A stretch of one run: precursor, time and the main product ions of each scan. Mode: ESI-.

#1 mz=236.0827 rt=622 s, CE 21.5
70.978; 36 | 91.930; 23 | 103.919; 30 | 133.978; 11 | 145.929; 14 | 146.937; 14 | 151.952; 10 | 174.009; 15
176.024; 98 | 178.040; 100 | 236.083; 26

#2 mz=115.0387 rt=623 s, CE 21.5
68.994; 18 | 70.884; 4 | 70.888; 6 | 97.930; 10 | 99.924; 100 | 115.039; 4

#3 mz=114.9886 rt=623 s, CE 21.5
59.012; 2 | 64.889; 2 | 68.994; 21 | 71.049; 2 | 97.930; 11 | 99.924; 100

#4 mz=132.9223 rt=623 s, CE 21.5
100.932; 7 | 115.919; 100 | 116.920; 4 | 132.922; 17

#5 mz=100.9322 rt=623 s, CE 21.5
57.033; 1 | 95.858; 1 | 97.018; 1 | 100.932; 100

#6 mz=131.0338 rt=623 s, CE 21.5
85.065; 25 | 87.044; 61 | 94.994; 7 | 99.925; 29 | 113.925; 100 | 131.034; 26

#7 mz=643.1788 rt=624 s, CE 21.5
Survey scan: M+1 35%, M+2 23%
71.080; 26 | 100.932; 22 | 115.919; 32 | 158.975; 100 | 180.807; 5 | 301.694; 5 | 381.344; 6 | 398.699; 5
408.225; 5 | 451.445; 5 | 554.959; 6

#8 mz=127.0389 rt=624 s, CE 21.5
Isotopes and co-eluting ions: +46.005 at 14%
70.236; 20 | 70.240; 100 | 83.049; 22 | 87.802; 12 | 94.430; 12 | 105.010; 14 | 111.209; 12 | 127.039; 15

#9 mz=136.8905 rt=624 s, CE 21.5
93.033; 27 | 136.891; 100

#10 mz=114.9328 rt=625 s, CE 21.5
55.969; 2 | 68.994; 21 | 70.976; 2 | 71.048; 3 | 97.930; 10 | 98.022; 2 | 99.924; 62 | 114.933; 100

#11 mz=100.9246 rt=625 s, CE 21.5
57.033; 2 | 70.921; 6 | 70.925; 5 | 100.925; 100

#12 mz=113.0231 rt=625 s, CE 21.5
68.994; 100

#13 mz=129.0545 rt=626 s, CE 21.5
68.996; 48 | 69.000; 100 | 85.028; 22 | 99.924; 15 | 101.023; 10 | 117.100; 5 | 129.055; 14

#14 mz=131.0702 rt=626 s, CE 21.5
51.051; 9 | 69.026; 8 | 85.064; 36 | 87.044; 70 | 99.924; 47 | 113.925; 100 | 131.070; 64

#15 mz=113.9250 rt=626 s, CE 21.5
68.994; 61 | 69.998; 52 | 97.930; 10 | 113.925; 100

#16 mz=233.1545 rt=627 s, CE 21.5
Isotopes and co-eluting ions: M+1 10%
83.049; 1 | 97.064; 2 | 105.846; 1 | 130.143; 1 | 159.065; 2 | 188.943; 1 | 223.842; 1 | 233.154; 100

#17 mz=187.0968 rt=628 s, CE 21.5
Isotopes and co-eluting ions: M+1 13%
59.012; 1 | 83.049; 1 | 113.925; 2 | 115.919; 2 | 125.096; 48 | 126.099; 2 | 142.897; 7 | 143.071; 2
143.898; 8 | 158.892; 11 | 159.893; 13 | 169.085; 1 | 187.097; 100

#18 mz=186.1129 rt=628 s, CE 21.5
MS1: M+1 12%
61.010; 2 | 63.899; 2 | 107.901; 2 | 125.096; 94 | 142.094; 5 | 142.897; 6 | 143.070; 3 | 158.892; 15
169.086; 5 | 186.113; 100

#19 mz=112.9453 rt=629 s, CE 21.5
68.994; 100

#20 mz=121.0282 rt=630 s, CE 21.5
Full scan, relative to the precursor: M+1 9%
57.987; 2 | 79.036; 2 | 94.028; 7 | 121.028; 100

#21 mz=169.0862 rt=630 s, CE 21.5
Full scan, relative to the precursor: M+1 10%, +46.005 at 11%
69.033; 3 | 71.049; 8 | 97.064; 9 | 119.855; 3 | 125.060; 6 | 125.096; 100 | 126.100; 3 | 136.133; 3
169.086; 40

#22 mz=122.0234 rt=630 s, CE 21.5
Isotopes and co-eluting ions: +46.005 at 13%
69.926; 68 | 84.929; 5 | 94.028; 42 | 95.013; 7 | 122.023; 100

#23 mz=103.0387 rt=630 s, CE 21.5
57.033; 100 | 59.049; 22 | 100.925; 41 | 100.931; 9 | 103.039; 56

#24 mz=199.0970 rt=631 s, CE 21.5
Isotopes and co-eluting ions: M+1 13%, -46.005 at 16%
71.013; 67 | 96.925; 38 | 99.924; 14 | 110.942; 28 | 137.096; 12 | 152.915; 16 | 154.894; 14 | 155.071; 23
155.107; 57 | 156.894; 21 | 170.179; 11 | 199.097; 100

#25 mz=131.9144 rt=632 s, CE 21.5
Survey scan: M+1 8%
99.924; 6 | 100.932; 5 | 115.919; 100

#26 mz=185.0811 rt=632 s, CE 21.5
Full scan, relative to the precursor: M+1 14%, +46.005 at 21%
77.966; 8 | 123.080; 13 | 125.096; 29 | 140.899; 42 | 141.091; 100 | 156.894; 54 | 185.081; 66

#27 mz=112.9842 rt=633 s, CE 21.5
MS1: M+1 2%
68.994; 100 | 112.984; 9

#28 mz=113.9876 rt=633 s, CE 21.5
68.994; 100 | 69.998; 85 | 97.930; 22 | 112.020; 2 | 113.987; 14

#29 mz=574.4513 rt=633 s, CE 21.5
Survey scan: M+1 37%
63.829; 6 | 69.049; 13 | 97.268; 1 | 164.076; 1 | 574.451; 100

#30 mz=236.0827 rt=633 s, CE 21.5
68.953; 35 | 68.957; 100 | 91.930; 7 | 103.919; 14 | 142.885; 4 | 146.937; 6 | 148.008; 5 | 174.009; 11
176.025; 24 | 178.040; 46 | 236.083; 11

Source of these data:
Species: Solanum lycopersicum
Instrument: Thermo Q Exactive Plus Orbitrap
Run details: strain: Moneymaker; material: roots; treatment: hypoxia (48 h waterlogging); extract: isopropanol/chloroform/methanol lipid extraction; method: C30 reversed phase, negative mode; chromatography: Reversed phase; Thermo Accucore C30 (150 x 2.1mm,2.6um)
Dataset: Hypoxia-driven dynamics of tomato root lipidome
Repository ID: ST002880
